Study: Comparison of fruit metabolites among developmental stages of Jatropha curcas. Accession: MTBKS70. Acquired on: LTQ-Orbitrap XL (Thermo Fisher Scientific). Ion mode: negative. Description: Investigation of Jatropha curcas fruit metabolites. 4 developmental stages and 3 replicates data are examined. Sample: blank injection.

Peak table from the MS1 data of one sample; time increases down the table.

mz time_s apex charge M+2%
577.283 779 4.2e4 - -
1181.438 779 3.1e4 - -
222.963 779 3.1e4 - -
149.024 779 2.5e4 - -
158.978 779 2.4e4 - -
577.169 782 5.3e4 - -
577.131 782 5.0e4 - -
220.966 782 4.3e4 - -
716.224 782 3.4e4 - -
577.118 784 5.2e4 - -
220.964 784 4.9e4 - -
188.734 784 3.4e4 - -
478.058 786 5.3e4 - -
215.032 786 4.5e4 - -
387.113 786 3.2e4 - -
396.112 786 3.1e4 - -
209.066 786 2.7e4 - -
348.087 789 3.8e4 - -
281.949 789 3.8e4 - -
188.710 791 5.4e4 - -
350.104 791 4.1e4 - -
1041.607 793 5.1e4 - -
577.355 793 3.2e4 - -
364.096 793 3.1e4 - -
135.029 795 2.4e4 - -
242.051 796 3.2e4 - -
927.283 796 2.8e4 - -
829.317 796 2.6e4 - -
188.708 798 5.4e4 - -
592.049 798 4.1e4 - -
412.100 802 4.2e4 - -
235.925 802 3.7e4 - -
1100.678 802 3.6e4 - -
198.031 804 2.7e4 - -
577.313 805 4.7e4 - -
208.054 805 3.8e4 - -
577.096 807 4.8e4 - -
577.296 807 4.1e4 - -
160.842 807 3.8e4 - -
577.108 807 3.1e4 - -
577.154 809 3.6e4 - -
577.276 811 4.8e4 - -
396.113 811 4.2e4 - -
1324.652 812 2.5e4 - -
348.092 814 5.8e4 - -
577.237 818 3.2e4 - -
577.202 819 4.7e4 - -
305.115 819 4.3e4 - -
223.045 819 4.1e4 - -
1138.652 819 3.4e4 - -
304.099 821 3.4e4 - -
577.107 823 5.5e4 - -
577.160 823 5.3e4 - -
432.062 823 4.5e4 - -
215.032 823 3.4e4 - -
209.066 823 3.3e4 - -
577.132 825 3.6e4 - -
206.972 826 5.0e4 - -
878.332 826 3.7e4 - -
188.681 826 3.6e4 - -
1137.656 826 3.2e4 - -
198.023 826 3.1e4 - -
716.222 828 3.4e4 - -
348.109 830 4.1e4 - -
792.089 830 3.4e4 - -
304.099 834 5.2e4 - -
577.302 834 4.6e4 - -
160.842 834 2.5e4 - -
188.739 834 2.4e4 - -
180.059 835 3.3e4 - -
188.736 835 3.1e4 - -
115.003 837 2.7e4 - -
577.230 842 4.8e4 - -
1041.606 842 4.1e4 - -
188.710 844 5.5e4 - -
964.503 844 3.7e4 - -
222.964 844 3.6e4 - -
720.194 844 2.9e4 - -
577.183 846 3.1e4 - -
1099.673 848 5.5e4 1 -
209.066 849 4.7e4 - -
119.035 849 3.0e4 - -
577.198 851 3.9e4 - -
577.312 855 5.2e4 - -
115.004 855 3.9e4 - -
124.980 857 3.8e4 - -
478.058 858 5.9e4 - -
323.125 858 5.2e4 - -
577.434 858 4.5e4 - -
147.030 858 4.5e4 - -
577.474 858 4.2e4 - -
1137.654 858 3.7e4 - -
893.316 858 3.3e4 - -
199.174 858 2.3e4 - -
129.019 862 5.8e4 - -
288.946 862 5.1e4 - -
198.024 862 2.8e4 - -
188.677 864 2.3e4 - -
1181.433 865 5.6e4 - -
195.051 865 3.4e4 - -
215.032 865 2.9e4 - -
577.405 869 5.1e4 - -
304.099 869 4.1e4 - -
387.113 871 4.4e4 - -
1162.673 872 5.5e4 - -
223.045 872 3.2e4 - -
348.089 876 4.9e4 - -
720.196 878 2.9e4 - -
128.035 880 4.5e4 - -
867.290 880 3.9e4 - -
716.224 880 2.6e4 - -
188.728 881 4.6e4 - -
796.354 881 2.4e4 - -
412.100 883 3.1e4 - -
529.167 885 3.1e4 - -
1081.656 887 3.5e4 - -
209.066 888 3.1e4 - -
188.739 888 2.1e4 - -
577.165 892 2.5e4 - -
866.298 894 6.1e4 - -
235.925 894 3.2e4 - -
577.188 895 5.8e4 - -
220.965 895 4.7e4 - -
304.097 895 2.4e4 - -
577.401 897 4.6e4 - -
215.032 897 3.7e4 - -
837.349 899 3.0e4 - -
577.231 901 5.1e4 - -
577.315 901 4.8e4 - -
198.025 901 2.7e4 - -
180.059 902 3.4e4 - -
472.451 902 2.5e4 - -
288.946 904 5.3e4 - -
577.416 904 4.1e4 - -
188.675 906 2.5e4 - -
432.062 908 4.6e4 - -
348.109 908 4.3e4 - -
387.113 908 3.8e4 - -
188.681 910 3.1e4 - -
1081.655 911 2.7e4 - -
304.100 913 4.2e4 - -
577.220 913 4.0e4 - -
314.949 913 3.9e4 - -
220.966 915 5.3e4 - -
417.091 917 3.3e4 - -
577.338 920 5.0e4 - -
1041.605 920 4.1e4 - -
128.035 922 3.6e4 - -
1181.434 924 6.2e4 - -
577.352 924 5.5e4 - -
185.001 924 5.3e4 - -
577.323 924 5.0e4 - -
1163.677 924 4.0e4 - -
592.049 926 4.8e4 - -
321.173 926 2.6e4 - -
792.096 927 3.0e4 - -
220.966 929 4.4e4 - -
1137.654 929 4.3e4 - -
1053.285 929 3.9e4 - -
577.595 931 5.2e4 - -
577.618 931 4.1e4 - -
577.515 933 5.2e4 - -
198.027 933 3.2e4 - -
577.465 936 3.3e4 - -
796.359 936 2.9e4 - -
661.388 938 4.9e4 - -
199.086 938 4.6e4 - -
577.488 938 3.9e4 - -
878.332 940 3.5e4 - -
147.030 940 2.9e4 - -
248.077 940 2.8e4 - -
115.003 943 4.5e4 - -
412.100 943 4.0e4 - -
577.369 945 5.0e4 3 -
208.054 945 4.7e4 - -
380.127 945 3.5e4 - -
380.935 945 2.8e4 - -
218.958 947 5.1e4 - -
577.497 947 3.9e4 - -
1053.283 947 2.9e4 - -
314.949 949 5.1e4 - -
577.665 949 2.7e4 - -
482.081 949 2.7e4 - -
180.059 952 4.5e4 - -
867.290 954 3.9e4 - -
149.045 954 3.2e4 - -
218.968 954 3.1e4 - -
510.153 954 2.9e4 - -
199.173 954 2.3e4 - -
188.709 956 5.2e4 - -
577.336 956 3.7e4 - -
577.530 957 5.3e4 - -
577.462 957 4.9e4 - -
188.678 957 3.0e4 - -
206.972 959 5.6e4 - -
220.966 959 3.9e4 - -
195.051 959 3.9e4 - -
222.963 963 5.1e4 - -
1163.675 963 3.8e4 - -
198.022 963 3.4e4 - -
